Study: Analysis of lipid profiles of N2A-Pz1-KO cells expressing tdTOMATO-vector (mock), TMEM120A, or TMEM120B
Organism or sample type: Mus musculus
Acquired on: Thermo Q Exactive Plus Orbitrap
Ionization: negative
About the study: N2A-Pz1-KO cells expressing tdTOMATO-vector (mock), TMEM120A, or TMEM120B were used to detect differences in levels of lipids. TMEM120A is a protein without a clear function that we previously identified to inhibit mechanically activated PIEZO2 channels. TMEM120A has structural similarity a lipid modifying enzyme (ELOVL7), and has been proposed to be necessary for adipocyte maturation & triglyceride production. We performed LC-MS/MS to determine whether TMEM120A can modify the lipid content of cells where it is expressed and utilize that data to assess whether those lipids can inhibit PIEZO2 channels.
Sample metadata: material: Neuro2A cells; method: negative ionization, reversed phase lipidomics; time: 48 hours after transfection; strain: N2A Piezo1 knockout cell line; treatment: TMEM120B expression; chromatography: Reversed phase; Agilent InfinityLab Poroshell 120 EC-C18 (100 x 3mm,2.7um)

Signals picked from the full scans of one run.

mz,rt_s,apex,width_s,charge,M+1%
253.1447,383,3.5e5,13,-,-
445.1869,397,2.3e6,12,1,25
203.0327,400,3.7e5,8,-,-
447.1343,405,3.4e5,12,1,22
239.0598,419,8.2e5,21,-,-
211.1341,424,2.0e6,11,1,13
239.1290,432,5.1e5,23,1,18
348.2755,442,5.6e5,12,1,22
473.2182,443,4.6e5,11,1,29
293.1759,444,3.8e5,27,-,-
445.1995,461,8.3e5,11,1,24
225.1497,465,4.1e5,35,-,-
242.0823,468,5.1e5,31,-,-
266.1510,469,2.4e6,15,1,5
267.1435,470,9.1e5,14,1,14
347.1507,470,7.1e5,15,-,-
265.1478,470,1.8e7,14,-,-
297.1528,474,1.9e6,15,1,17
486.8975,477,8.4e5,24,-,-
316.9074,477,3.6e5,23,-,-
490.8915,478,1.3e6,24,1,14
275.1685,483,3.4e5,4,-,-
426.8766,484,1.2e6,24,-,-
428.8736,485,2.3e6,24,-,-
203.0326,485,4.3e5,13,-,-
318.9045,486,4.3e5,23,-,-
430.8706,486,1.8e6,23,1,13
488.8946,486,1.6e6,23,1,13
309.1740,486,5.2e5,12,-,-
275.1685,488,7.6e5,12,1,17
279.1634,489,1.4e6,13,-,-
353.2001,490,3.7e5,11,-,-
257.1758,493,1.3e6,12,-,-
494.2521,493,6.9e5,18,1,26
233.1546,493,1.8e6,21,1,18
311.1685,494,5.8e6,15,1,19
277.1808,499,1.8e6,16,1,19
619.2889,507,3.5e6,17,1,31
326.1874,508,6.3e5,3,-,-
595.2885,508,4.5e5,17,-,-
293.1791,511,2.0e6,13,1,17
326.1874,511,1.0e6,3,-,-
568.2679,511,7.1e5,17,-,-
544.2675,511,3.5e5,17,1,27
325.1841,513,6.1e6,15,1,19
526.3145,513,4.8e6,11,1,26
608.3175,513,3.5e5,11,1,30
269.2121,515,6.3e5,48,-,-
326.1874,517,1.1e6,2,1,9
424.2467,520,3.8e5,11,-,-
295.2277,522,1.6e6,17,1,19
571.2883,522,1.1e6,12,-,-
570.2835,522,5.3e5,19,-,-
496.2677,526,3.6e5,13,1,29
337.2052,527,6.2e5,10,-,-
526.2782,528,4.1e5,25,1,26
552.3299,528,7.4e6,20,1,28
498.2622,528,2.9e6,12,1,28
653.3009,528,7.3e5,11,1,37
483.2724,529,6.8e5,12,1,24
634.3335,529,5.0e5,22,1,31
271.2278,531,4.7e5,52,-,-
597.3039,532,7.5e6,12,1,32
621.3044,532,1.6e6,18,1,32
381.2314,532,4.0e5,11,-,-
303.1997,532,3.9e5,12,-,-
307.1946,533,7.5e5,12,1,16
474.2623,534,9.3e5,19,1,28
450.2623,535,1.1e7,13,1,23
522.2832,535,3.4e6,20,1,27
250.1447,535,2.5e6,13,1,16
532.2650,535,6.9e5,12,1,23
339.1996,535,2.9e6,17,1,22
277.1443,535,3.7e5,12,-,-
409.2358,538,7.1e5,16,1,25
540.3300,539,1.1e6,11,1,27
509.2879,540,2.4e6,13,1,28
217.0029,546,5.7e5,13,-,-
578.3460,547,1.9e6,21,1,34
626.3461,547,4.8e5,17,1,39
602.3457,548,1.5e6,18,1,35
351.2207,548,5.9e5,12,-,-
299.2226,548,5.9e5,13,-,-
623.3200,551,1.6e6,17,1,31
249.1495,552,5.6e5,11,-,-
435.2515,552,1.4e6,17,1,24
299.2589,553,4.5e5,20,-,-
664.2838,553,3.5e5,19,1,29
524.2776,554,7.6e6,18,1,29
558.2811,554,7.4e5,13,-,-
500.2778,554,2.6e7,12,1,27
476.2779,554,1.5e7,12,1,25
582.2809,554,1.4e6,19,1,30
395.2470,554,6.3e5,10,1,25
321.2103,554,5.0e5,10,1,17
219.0282,554,4.5e5,2,-,-
606.2806,554,3.9e5,19,1,30
217.0346,558,3.7e5,29,-,-
217.0029,558,5.2e5,8,-,-
464.2780,559,8.8e5,12,1,29
628.3617,562,4.8e5,10,1,42
264.1603,563,1.2e6,20,1,21
636.3491,565,1.1e6,11,1,30
540.3301,565,4.6e5,10,1,32
554.3462,565,2.3e7,11,1,28
227.0539,565,4.1e5,14,-,-
395.2565,565,4.0e5,16,1,27
599.3195,566,9.8e6,11,1,31
1075.6983,566,3.8e5,8,1,54
473.2823,568,4.4e6,12,1,29
213.1859,568,9.6e5,9,1,15
604.3613,568,7.8e5,16,1,31
337.2382,569,1.1e6,11,1,21
526.2933,569,7.4e6,11,1,31
281.1732,570,7.9e5,11,-,-
219.0285,570,5.5e5,2,-,-
524.2988,570,4.0e6,13,1,27
305.1947,571,8.5e5,12,-,-
261.1877,571,4.3e5,11,-,-
452.2780,572,2.6e6,11,1,22
200.1736,572,1.9e6,10,1,1
304.1983,572,4.1e5,12,-,-
297.2433,573,8.2e5,29,-,-
269.2121,573,6.1e5,11,-,-
333.2200,574,6.5e5,12,-,-
625.3356,575,7.6e5,13,1,31
511.3036,575,7.4e5,11,1,30
584.2964,575,4.2e5,21,1,32
502.2934,575,1.2e7,19,1,28
587.4053,576,2.5e6,12,1,30
580.3617,578,3.0e7,12,1,30
1101.7135,578,4.4e5,7,1,63
566.3462,579,6.3e5,13,-,-
662.3645,580,1.4e6,12,1,35
490.2933,581,4.6e5,20,-,-
485.3372,584,1.0e6,11,1,24
999.6450,584,8.5e5,15,-,-
227.0540,584,4.4e5,84,-,-
211.1339,584,3.9e5,4,-,-
217.0029,584,3.8e5,6,-,-
560.2968,585,2.3e6,15,-,-
957.5989,585,1.1e6,9,1,50
478.2936,585,6.0e7,11,1,26
1000.6484,585,4.7e5,16,1,32
227.1289,585,3.5e5,10,1,14
561.3002,586,6.7e5,15,-,-
585.3404,587,4.9e5,11,1,29
217.0029,587,3.9e5,4,-,-
642.2998,588,4.4e5,18,-,-
437.2672,589,6.7e5,15,1,22
225.1859,590,3.7e5,6,-,-
540.3664,591,7.2e6,11,1,29
622.3702,591,4.4e5,13,1,31
552.3088,591,3.6e5,10,1,33
614.4039,592,1.1e6,11,-,-
528.3091,595,3.7e6,11,1,30
225.1860,595,4.4e5,15,-,-
438.2989,598,2.1e6,11,1,22
213.1860,598,7.9e5,23,-,-
211.1340,599,6.9e5,11,-,-
606.3772,601,6.4e5,20,1,32
566.3827,602,2.6e6,12,1,31
586.3124,606,4.6e5,16,1,30
504.3092,607,6.4e6,20,1,28
464.3146,610,5.8e5,12,1,24
695.3131,611,2.5e6,11,1,37
299.2016,611,5.2e5,12,1,25
239.2017,613,9.3e5,14,1,19
437.2908,614,5.4e5,11,1,20
241.2173,615,1.9e6,12,1,16
251.2016,615,4.2e5,13,1,19
664.3804,618,7.6e5,11,1,35
582.3775,618,9.7e6,12,1,32
562.3127,624,3.6e5,11,-,-
480.3094,625,5.3e6,11,1,27
261.0416,625,3.5e5,75,-,-
530.3248,626,1.1e6,13,1,31
754.4901,626,4.0e5,12,1,46
263.0343,627,3.9e5,75,-,-
608.3928,627,3.2e6,12,1,32
219.0275,627,7.2e5,86,-,-
262.0380,628,5.6e5,75,-,-
333.2260,628,3.5e5,11,-,-
227.2017,630,1.2e7,10,1,15
309.2046,631,5.2e5,10,1,22
506.3249,634,9.2e6,20,1,28
277.2172,634,6.0e6,12,1,20
389.2907,634,2.0e6,11,1,23
301.2172,634,1.8e6,12,1,25
588.3280,637,7.3e5,17,-,-
568.3983,644,2.9e6,11,1,31
422.3503,646,4.0e5,11,1,27
415.3064,647,1.8e6,11,1,27
307.2277,647,1.5e6,10,1,21
253.2173,647,2.2e7,14,1,17
335.2203,647,9.6e5,14,1,22
359.2416,647,9.4e5,12,1,19
315.2347,648,5.1e5,12,1,17
358.2453,648,4.6e5,12,1,18
449.3483,650,3.7e6,11,1,28
466.3301,651,1.5e6,11,-,-
465.3043,651,8.6e5,11,1,33
532.3404,651,1.3e6,12,1,32
467.3335,652,4.1e5,11,-,-
203.0326,658,5.1e5,65,-,-
241.2173,658,4.2e6,11,-,-
409.2359,659,4.1e5,11,1,24
242.2207,660,7.1e5,10,-,-
475.3638,660,7.7e5,11,1,30
782.5210,661,3.6e5,11,1,52
433.2573,661,6.9e5,9,1,30
327.2328,662,7.9e6,11,1,26
341.2502,663,1.6e6,12,1,21
559.4731,663,9.0e5,8,1,39
583.4728,663,3.8e5,7,1,37
279.2328,663,9.5e7,11,1,20
303.2328,663,2.9e7,10,1,21
409.2573,663,2.2e6,10,1,21
385.2359,663,1.2e6,11,1,29
340.2537,664,4.8e5,10,-,-
361.2358,664,3.8e6,12,1,22
384.2609,664,1.9e6,11,1,18
375.2206,664,8.1e5,12,1,19
581.4548,664,3.7e5,9,1,41
408.2609,665,1.1e6,11,-,-
385.2573,665,3.6e6,12,1,21
269.2485,665,3.5e5,10,-,-
443.2389,666,8.7e5,13,-,-
525.2417,667,3.6e5,14,-,-
610.4092,669,4.0e5,11,1,37
267.2329,670,2.0e6,14,1,21
291.2328,670,3.4e5,10,-,-
411.2515,675,3.7e5,11,-,-
435.2730,675,3.5e5,9,-,-
329.2484,676,5.4e6,13,1,24
387.0260,676,3.6e5,14,1,12
305.0230,676,5.9e5,86,-,-
283.2640,681,2.2e6,14,1,19
481.3319,681,3.9e5,7,1,37
360.2608,682,2.5e6,13,-,-
339.2425,683,3.5e5,7,-,-
317.2502,684,1.0e7,12,-,-
513.4793,684,7.2e5,10,-,-
389.2493,684,3.7e5,7,-,-
255.2329,684,4.5e8,11,1,18
419.2388,684,2.8e6,12,1,25
218.0310,684,1.1e6,10,-,-
501.2417,684,9.0e5,13,-,-
219.0275,684,8.6e5,9,-,-
697.4624,684,6.5e5,10,-,-
365.2363,684,4.8e5,12,-,-
353.2097,684,4.5e5,11,-,-
337.2358,685,1.9e7,12,-,-
301.2382,685,4.6e5,9,-,-
431.2606,685,4.6e5,7,1,40
511.4727,686,1.1e7,9,1,38
351.2205,686,3.2e6,12,-,-
533.4545,686,3.0e6,10,-,-
534.3559,686,2.6e6,14,-,-
316.2537,686,2.5e6,12,-,-
318.2535,686,1.8e6,12,-,-
615.4581,686,1.6e6,11,1,38
430.2642,686,4.8e5,7,-,-
362.2605,686,8.1e5,13,-,-
217.0346,686,4.7e5,11,-,-
839.4961,686,4.2e5,9,-,-
338.2391,687,3.8e6,11,1,8
417.3219,687,2.4e6,11,1,31
315.2538,687,2.3e6,11,-,-
534.4578,687,8.9e5,10,1,19
613.5413,687,6.3e5,7,1,43
535.3593,688,9.0e5,11,-,-
352.2242,688,6.2e5,12,-,-
361.2637,688,4.5e5,12,-,-
319.2459,689,1.0e6,13,-,-
361.2572,690,4.6e6,15,-,-
616.3597,691,4.1e5,10,-,-
203.0326,691,6.6e5,27,-,-
415.3539,693,4.9e5,10,1,29
559.4705,693,9.9e5,7,-,-
293.2485,693,7.6e5,11,1,21
305.2484,694,1.3e7,11,-,-
537.4882,694,2.7e6,6,1,36
387.2515,694,7.0e5,11,-,-
411.2729,694,5.9e5,12,-,-
560.4740,695,4.0e5,7,-,-
297.2796,695,6.8e5,13,-,-
641.4735,695,6.6e5,6,1,35
560.3721,695,3.7e5,12,1,43
306.2517,696,2.9e6,11,-,-
443.3376,696,3.8e5,12,-,-
281.2485,696,2.2e8,11,1,20
363.2514,696,1.0e7,12,1,23
343.2658,696,5.8e6,12,1,22
288.2922,696,4.1e6,10,1,23
563.5043,696,3.9e6,9,1,43
377.2362,696,2.5e6,12,1,20
585.4860,696,1.6e6,9,1,34
342.2693,696,1.3e6,12,-,-
341.2695,696,7.2e5,11,-,-
667.4889,696,6.7e5,10,1,42
317.2249,696,6.2e5,9,-,-
355.2639,696,3.9e5,9,1,28
391.2519,696,3.7e5,12,-,-
287.2857,697,3.5e5,10,-,-
421.2432,697,3.4e5,10,-,-
387.2729,698,5.6e6,13,-,-
386.2765,698,2.7e6,13,-,-
345.2615,698,8.8e5,11,1,25
283.2551,698,3.5e6,11,1,7
425.2671,698,3.5e5,11,1,25
445.2545,699,1.7e6,14,1,27
203.0326,699,7.8e5,7,-,-
834.3046,700,3.7e5,17,-,-
385.2804,700,3.4e5,10,-,-
477.3794,700,4.1e6,11,-,-
387.2796,700,5.9e5,12,-,-
388.2762,701,1.2e6,12,1,13
527.2573,701,4.7e5,15,1,35
699.6155,701,4.4e5,7,1,60
331.2641,703,4.0e6,10,1,24
478.3827,703,1.1e6,11,-,-
608.3928,703,6.4e5,14,1,34
794.5209,708,9.4e5,11,1,46
269.2486,709,4.5e6,11,-,-
351.2515,710,3.5e5,11,1,22
270.2519,711,8.5e5,11,1,9
706.9008,714,3.6e5,11,2,88
307.2642,717,1.0e7,11,1,21
389.2672,717,7.7e5,12,-,-
413.2887,717,5.8e5,11,-,-
820.5363,717,4.4e5,13,-,-
295.2642,720,1.9e6,12,1,21
1151.7083,720,1.0e6,10,1,63
664.4556,720,3.4e5,12,1,36
223.0200,722,8.6e5,35,-,-
387.0261,723,3.5e5,25,-,-
305.0230,724,7.7e5,29,1,10
719.4878,724,4.0e5,17,1,42
203.0326,727,1.2e6,30,-,-
227.0540,727,3.5e5,24,-,-
311.2954,730,5.9e5,15,1,20
346.2848,731,1.9e6,3,-,-
538.4109,731,5.2e5,11,-,-
562.3878,731,3.6e5,13,1,36
389.2886,731,4.8e6,18,-,-
388.2921,731,2.4e6,17,-,-
539.5042,732,4.1e5,8,1,33
334.2830,732,4.0e5,9,-,-
361.2765,732,3.6e5,12,-,-
671.5201,733,1.7e6,10,-,-
283.1143,733,7.6e5,7,1,23
745.5028,733,1.3e6,15,1,41
329.2695,733,5.5e5,11,1,35
416.2844,733,3.7e5,4,-,-
321.2376,734,5.7e5,5,-,-
348.2806,734,3.5e5,6,-,-
283.2642,734,5.2e8,11,1,20
365.2670,734,2.4e7,12,1,23
567.5356,734,1.6e7,9,1,36
345.2815,734,1.3e7,13,1,19
589.5172,734,4.3e6,10,1,41
447.2701,734,3.3e6,14,1,21
343.2851,734,2.8e6,11,-,-
325.3109,734,2.2e6,12,1,28
333.2796,734,1.6e6,10,-,-
218.0311,734,9.5e5,12,-,-
381.2411,734,5.5e5,9,-,-
753.5264,734,4.9e5,12,1,58
427.2828,734,4.9e5,16,-,-
379.2519,735,4.6e6,13,1,22
344.2848,735,3.2e6,14,-,-
319.2407,735,1.5e6,8,-,-
323.2953,735,1.1e6,12,1,29
672.5235,735,8.7e5,11,-,-
219.0274,735,8.1e5,11,-,-
261.0416,735,4.1e5,9,-,-
417.2806,735,3.9e5,9,-,-
423.2589,735,3.5e5,14,-,-
262.0379,735,5.2e5,8,-,-
909.5381,735,3.8e5,5,1,43
368.2416,736,4.0e5,18,-,-
405.3008,736,3.8e5,11,-,-
283.2106,736,3.7e5,9,-,-
283.3159,736,3.7e5,7,-,-
421.2990,736,3.6e5,13,-,-
347.2772,737,1.2e6,14,-,-
393.2675,737,8.2e5,13,1,36
283.1112,737,7.6e5,11,-,-
341.2226,737,4.2e5,15,-,-
390.2918,737,9.6e5,17,-,-
389.2953,737,5.6e5,17,-,-
832.2891,737,5.0e5,39,-,-
345.2879,737,4.6e5,15,-,-
529.2729,738,6.2e5,18,-,-
807.5042,738,4.8e5,18,1,50
819.5195,739,1.2e6,13,1,57
594.5545,740,4.1e5,8,-,-
835.5263,740,3.9e5,10,1,39
431.3360,741,4.5e5,19,-,-
